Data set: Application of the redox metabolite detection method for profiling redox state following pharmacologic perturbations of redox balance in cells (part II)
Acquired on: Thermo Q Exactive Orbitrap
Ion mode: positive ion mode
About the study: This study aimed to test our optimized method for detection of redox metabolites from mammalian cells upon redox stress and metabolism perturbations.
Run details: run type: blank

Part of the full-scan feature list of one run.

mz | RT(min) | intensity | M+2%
171.101 | 12.08 | 5.5e4 | -
220.925 | 12.08 | 5.4e4 | -
123.080 | 12.08 | 5.2e4 | -
223.954 | 12.08 | 5.2e4 | -
221.074 | 12.08 | 4.2e4 | -
125.036 | 12.08 | 4.1e4 | -
121.040 | 12.08 | 3.8e4 | -
200.201 | 12.11 | 4.9e4 | -
217.950 | 12.11 | 4.9e4 | -
159.065 | 12.11 | 4.7e4 | -
724.634 | 12.11 | 4.6e4 | -
107.070 | 12.11 | 4.4e4 | -
332.331 | 12.11 | 4.2e4 | -
225.196 | 12.11 | 4.1e4 | -
365.207 | 12.11 | 3.9e4 | -
767.069 | 12.11 | 3.5e4 | -
96.957 | 12.11 | 3.2e4 | -
158.081 | 12.11 | 2.9e4 | -
139.017 | 12.15 | 5.4e4 | -
376.849 | 12.15 | 4.3e4 | -
700.294 | 12.19 | 4.6e4 | -
218.984 | 12.19 | 3.1e4 | -
484.895 | 12.19 | 2.9e4 | -
179.064 | 12.22 | 5.1e4 | -
714.300 | 12.22 | 4.4e4 | -
178.131 | 12.22 | 4.1e4 | -
532.384 | 12.22 | 4.1e4 | -
139.017 | 12.26 | 5.2e4 | -
685.957 | 12.26 | 4.5e4 | -
115.075 | 12.26 | 3.7e4 | -
226.159 | 12.26 | 3.7e4 | -
342.170 | 12.26 | 3.5e4 | -
199.133 | 12.26 | 3.3e4 | -
405.299 | 12.26 | 3.3e4 | -
160.097 | 12.26 | 3.2e4 | -
255.232 | 12.26 | 3.1e4 | -
463.147 | 12.30 | 4.3e4 | -
200.173 | 12.30 | 3.9e4 | -
142.123 | 12.33 | 5.0e4 | -
87.044 | 12.33 | 4.0e4 | -
155.118 | 12.33 | 3.9e4 | -
327.078 | 12.33 | 3.6e4 | -
122.006 | 12.33 | 3.5e4 | -
262.888 | 12.33 | 3.5e4 | -
91.054 | 12.37 | 4.1e4 | -
346.031 | 12.37 | 3.9e4 | -
100.039 | 12.37 | 3.0e4 | -
308.278 | 12.39 | 9.7e3 | -
220.887 | 12.41 | 5.3e4 | -
425.287 | 12.41 | 5.3e4 | -
139.018 | 12.41 | 4.9e4 | -
251.054 | 12.41 | 4.3e4 | -
223.096 | 12.41 | 4.3e4 | -
388.254 | 12.41 | 4.1e4 | -
766.319 | 12.41 | 3.9e4 | -
344.034 | 12.41 | 3.3e4 | -
256.175 | 12.41 | 3.1e4 | -
697.291 | 12.44 | 5.2e4 | -
206.089 | 12.44 | 3.8e4 | -
200.165 | 12.44 | 3.2e4 | -
158.081 | 12.44 | 3.1e4 | -
229.235 | 12.48 | 5.4e4 | -
256.263 | 12.48 | 5.2e4 | -
157.122 | 12.48 | 4.6e4 | -
127.075 | 12.48 | 4.3e4 | -
251.070 | 12.48 | 3.8e4 | -
183.138 | 12.48 | 3.3e4 | -
142.086 | 12.51 | 5.5e4 | -
358.880 | 12.51 | 4.5e4 | -
170.118 | 12.51 | 3.5e4 | -
168.123 | 12.51 | 3.4e4 | -
346.031 | 12.55 | 4.2e4 | -
213.148 | 12.55 | 3.5e4 | -
102.128 | 12.55 | 3.5e4 | -
404.848 | 12.55 | 3.4e4 | -
257.149 | 12.59 | 3.7e4 | -
86.060 | 12.62 | 4.8e4 | -
837.350 | 12.62 | 4.6e4 | -
121.040 | 12.62 | 4.3e4 | -
250.891 | 12.62 | 4.2e4 | -
198.124 | 12.62 | 4.2e4 | -
532.384 | 12.62 | 3.2e4 | -
141.114 | 12.62 | 2.7e4 | -
156.138 | 12.66 | 5.2e4 | -
115.095 | 12.66 | 4.6e4 | -
380.874 | 12.70 | 4.7e4 | -
116.071 | 12.70 | 3.4e4 | -
705.293 | 12.73 | 4.8e4 | -
232.169 | 12.73 | 4.5e4 | -
344.034 | 12.73 | 4.0e4 | -
335.157 | 12.73 | 3.7e4 | -
155.118 | 12.73 | 3.5e4 | -
300.201 | 12.77 | 5.0e4 | -
239.932 | 12.77 | 4.8e4 | -
180.904 | 12.77 | 4.6e4 | -
388.254 | 12.77 | 4.3e4 | -
412.835 | 12.77 | 4.0e4 | -
226.159 | 12.77 | 4.0e4 | -
760.219 | 12.77 | 3.6e4 | -
123.092 | 12.77 | 3.4e4 | -
432.280 | 12.77 | 2.9e4 | -
383.217 | 12.81 | 4.7e4 | -
197.117 | 12.81 | 4.1e4 | -
178.035 | 12.81 | 4.1e4 | -
107.070 | 12.81 | 4.1e4 | -
173.117 | 12.81 | 2.9e4 | -
197.017 | 12.81 | 2.7e4 | -
767.322 | 12.84 | 5.3e4 | -
115.075 | 12.84 | 4.6e4 | -
327.078 | 12.84 | 4.3e4 | -
219.983 | 12.84 | 4.1e4 | -
254.994 | 12.84 | 4.1e4 | -
136.112 | 12.84 | 3.9e4 | -
130.086 | 12.84 | 3.9e4 | -
225.196 | 12.84 | 3.8e4 | -
832.239 | 12.84 | 3.7e4 | -
115.954 | 12.84 | 3.3e4 | -
237.170 | 12.84 | 3.2e4 | -
157.134 | 12.84 | 3.1e4 | -
686.200 | 12.88 | 5.3e4 | -
171.101 | 12.88 | 5.1e4 | -
211.096 | 12.88 | 4.7e4 | -
168.123 | 12.88 | 4.1e4 | -
170.118 | 12.88 | 4.1e4 | -
199.133 | 12.88 | 4.0e4 | -
278.269 | 12.88 | 3.8e4 | -
346.031 | 12.88 | 3.8e4 | -
234.134 | 12.88 | 3.8e4 | -
259.190 | 12.88 | 3.6e4 | -
226.097 | 12.92 | 5.1e4 | -
798.334 | 12.92 | 4.5e4 | -
159.065 | 12.92 | 4.4e4 | -
397.269 | 12.92 | 4.1e4 | -
250.892 | 12.92 | 3.3e4 | -
305.251 | 12.95 | 4.6e4 | -
230.175 | 12.95 | 4.2e4 | -
310.310 | 12.95 | 4.2e4 | -
242.878 | 12.95 | 2.8e4 | -
140.068 | 12.99 | 5.0e4 | -
127.075 | 12.99 | 4.7e4 | -
774.322 | 12.99 | 4.5e4 | -
326.146 | 12.99 | 3.8e4 | -
155.118 | 12.99 | 3.5e4 | -
274.274 | 12.99 | 3.5e4 | -
137.096 | 12.99 | 2.8e4 | -
74.060 | 13.03 | 4.6e4 | -
200.201 | 13.03 | 4.2e4 | -
135.080 | 13.03 | 4.1e4 | -
179.064 | 13.03 | 3.8e4 | -
380.874 | 13.03 | 3.7e4 | -
107.070 | 13.03 | 3.7e4 | -
212.033 | 13.03 | 3.7e4 | -
328.884 | 13.03 | 3.2e4 | -
294.227 | 13.03 | 2.9e4 | -
157.122 | 13.06 | 4.9e4 | -
213.148 | 13.06 | 3.2e4 | -
371.315 | 13.06 | 3.2e4 | -
257.149 | 13.06 | 3.2e4 | -
460.840 | 13.06 | 3.0e4 | -
125.036 | 13.10 | 5.4e4 | -
362.898 | 13.10 | 3.7e4 | -
178.035 | 13.13 | 3.8e4 | -
242.907 | 13.13 | 3.7e4 | -
226.159 | 13.13 | 3.6e4 | -
202.144 | 13.13 | 3.1e4 | -
251.200 | 13.17 | 4.6e4 | -
278.202 | 13.17 | 4.5e4 | -
777.076 | 13.17 | 3.9e4 | -
91.054 | 13.17 | 3.6e4 | -
252.048 | 13.17 | 2.8e4 | -
550.218 | 13.21 | 5.0e4 | -
409.183 | 13.21 | 4.6e4 | -
157.086 | 13.21 | 4.6e4 | -
223.064 | 13.21 | 4.5e4 | -
226.097 | 13.21 | 4.2e4 | -
186.149 | 13.21 | 3.7e4 | -
180.102 | 13.21 | 3.4e4 | -
160.097 | 13.21 | 3.0e4 | -
425.287 | 13.24 | 5.5e4 | -
109.101 | 13.24 | 4.1e4 | -
140.068 | 13.24 | 3.9e4 | -
416.373 | 13.24 | 3.6e4 | -
326.146 | 13.24 | 3.4e4 | -
335.157 | 13.28 | 4.7e4 | -
264.902 | 13.28 | 3.1e4 | -
146.165 | 13.32 | 4.7e4 | -
346.031 | 13.32 | 4.2e4 | -
365.207 | 13.32 | 4.0e4 | -
224.164 | 13.32 | 4.0e4 | -
107.070 | 13.32 | 3.9e4 | -
115.075 | 13.32 | 3.5e4 | -
159.100 | 13.32 | 3.2e4 | -
156.102 | 13.32 | 3.2e4 | -
178.131 | 13.35 | 4.7e4 | -
223.096 | 13.35 | 4.1e4 | -
123.080 | 13.35 | 4.1e4 | -
170.118 | 13.35 | 3.9e4 | -
171.101 | 13.35 | 3.8e4 | -
178.123 | 13.35 | 3.7e4 | -
112.967 | 13.35 | 3.7e4 | -
